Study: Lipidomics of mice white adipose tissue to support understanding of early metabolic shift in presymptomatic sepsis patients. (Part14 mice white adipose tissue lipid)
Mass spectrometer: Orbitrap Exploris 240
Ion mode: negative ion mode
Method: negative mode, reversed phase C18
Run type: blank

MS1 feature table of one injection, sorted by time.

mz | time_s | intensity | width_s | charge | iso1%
356.911 | 1067 | 2.3e4 | 21 | - | -
485.886 | 1068 | 3.0e4 | 84 | - | -
410.956 | 1068 | 2.2e4 | 7 | - | -
553.873 | 1069 | 3.2e4 | 14 | - | -
462.880 | 1069 | 2.9e4 | 14 | - | -
584.815 | 1069 | 3.1e4 | 24 | - | -
1102.880 | 1069 | 3.0e4 | 15 | - | -
234.912 | 1069 | 2.8e4 | 20 | - | -
802.816 | 1069 | 2.3e4 | 9 | - | -
592.855 | 1069 | 2.2e4 | 5 | - | -
689.848 | 1070 | 3.5e4 | 46 | - | -
515.114 | 1070 | 2.7e4 | 11 | - | -
252.916 | 1071 | 3.0e4 | 96 | - | -
250.982 | 1071 | 2.8e4 | 24 | - | -
721.801 | 1071 | 2.3e4 | 14 | - | -
254.101 | 1071 | 2.2e4 | 4 | - | -
368.906 | 1071 | 2.8e4 | 27 | - | -
394.175 | 1072 | 2.5e4 | 13 | - | -
657.828 | 1073 | 3.0e4 | 8 | - | -
772.800 | 1073 | 2.2e4 | 3 | - | -
1101.878 | 1073 | 3.5e4 | 32 | - | -
860.848 | 1073 | 2.8e4 | 30 | - | -
256.955 | 1073 | 2.6e4 | 11 | - | -
458.129 | 1073 | 2.5e4 | 5 | - | -
227.967 | 1073 | 2.4e4 | 19 | - | -
626.548 | 1073 | 2.3e4 | 8 | - | -
304.869 | 1073 | 2.2e4 | 7 | - | -
385.953 | 1074 | 2.2e4 | 17 | - | -
553.873 | 1075 | 2.9e4 | 12 | - | -
648.854 | 1075 | 2.9e4 | 24 | - | -
402.885 | 1075 | 3.2e4 | 34 | - | -
517.112 | 1075 | 2.5e4 | 10 | - | -
773.809 | 1076 | 2.7e4 | 16 | - | -
769.796 | 1077 | 2.7e4 | 11 | - | -
500.141 | 1077 | 2.5e4 | 10 | - | -
399.927 | 1077 | 2.5e4 | 7 | - | -
390.879 | 1077 | 2.3e4 | 6 | - | -
766.784 | 1077 | 2.2e4 | 9 | - | -
506.132 | 1077 | 3.0e4 | 30 | - | -
355.158 | 1077 | 2.7e4 | 28 | - | -
233.155 | 1078 | 2.5e4 | 13 | - | -
358.861 | 1078 | 2.5e4 | 11 | - | -
475.886 | 1079 | 3.1e4 | 19 | - | -
453.867 | 1079 | 2.2e4 | 7 | - | -
485.912 | 1080 | 2.2e4 | 8 | - | -
340.899 | 1080 | 2.2e4 | 11 | - | -
320.903 | 1080 | 2.2e4 | 12 | - | -
521.854 | 1081 | 3.1e4 | 18 | - | -
221.903 | 1081 | 2.3e4 | 10 | - | -
653.816 | 1081 | 2.2e4 | 6 | - | -
506.861 | 1081 | 2.2e4 | 5 | - | -
556.874 | 1081 | 2.2e4 | 9 | - | -
359.875 | 1082 | 3.0e4 | 43 | - | -
589.841 | 1082 | 2.8e4 | 68 | - | -
239.067 | 1082 | 2.8e4 | 137 | - | -
543.845 | 1082 | 2.6e4 | 7 | - | -
562.824 | 1082 | 2.4e4 | 4 | - | -
220.814 | 1082 | 2.4e4 | 46 | - | -
735.845 | 1082 | 2.2e4 | 9 | - | -
466.161 | 1082 | 2.7e4 | 10 | - | -
593.122 | 1082 | 2.3e4 | 21 | - | -
402.885 | 1083 | 2.6e4 | 8 | - | -
381.868 | 1083 | 2.4e4 | 12 | - | -
227.931 | 1084 | 2.5e4 | 68 | - | -
652.803 | 1084 | 2.3e4 | 37 | - | -
1102.881 | 1084 | 3.0e4 | 10 | - | -
604.196 | 1084 | 2.8e4 | 18 | - | -
495.849 | 1084 | 2.4e4 | 5 | - | -
626.548 | 1084 | 2.3e4 | 7 | - | -
638.825 | 1085 | 3.2e4 | 22 | - | -
720.791 | 1085 | 3.0e4 | 22 | - | -
434.892 | 1085 | 2.8e4 | 9 | - | -
385.938 | 1085 | 2.5e4 | 22 | - | -
299.961 | 1085 | 2.4e4 | 14 | - | -
346.018 | 1086 | 3.0e4 | 18 | - | -
264.934 | 1086 | 2.6e4 | 28 | - | -
597.135 | 1086 | 2.5e4 | 15 | - | -
634.891 | 1086 | 2.5e4 | 16 | - | -
449.855 | 1086 | 2.4e4 | 16 | - | -
809.849 | 1086 | 3.0e4 | 15 | - | -
772.801 | 1086 | 2.6e4 | 16 | - | -
394.175 | 1087 | 2.8e4 | 30 | - | -
488.887 | 1087 | 2.4e4 | 13 | - | -
380.159 | 1087 | 2.3e4 | 10 | - | -
443.865 | 1087 | 2.2e4 | 5 | - | -
427.862 | 1088 | 2.5e4 | 5 | - | -
462.880 | 1088 | 2.9e4 | 19 | - | -
387.875 | 1089 | 2.8e4 | 16 | - | -
594.167 | 1089 | 2.5e4 | 7 | - | -
619.223 | 1089 | 2.3e4 | 21 | - | -
245.893 | 1089 | 2.2e4 | 17 | - | -
584.814 | 1089 | 2.2e4 | 5 | - | -
620.810 | 1089 | 2.2e4 | 30 | - | -
248.952 | 1090 | 2.2e4 | 17 | - | -
574.849 | 1090 | 2.2e4 | 6 | - | -
798.806 | 1091 | 3.0e4 | 13 | - | -
786.842 | 1092 | 4.0e4 | 43 | - | -
322.893 | 1092 | 2.7e4 | 7 | - | -
405.267 | 1092 | 2.6e4 | 7 | - | -
657.830 | 1092 | 2.5e4 | 5 | - | -
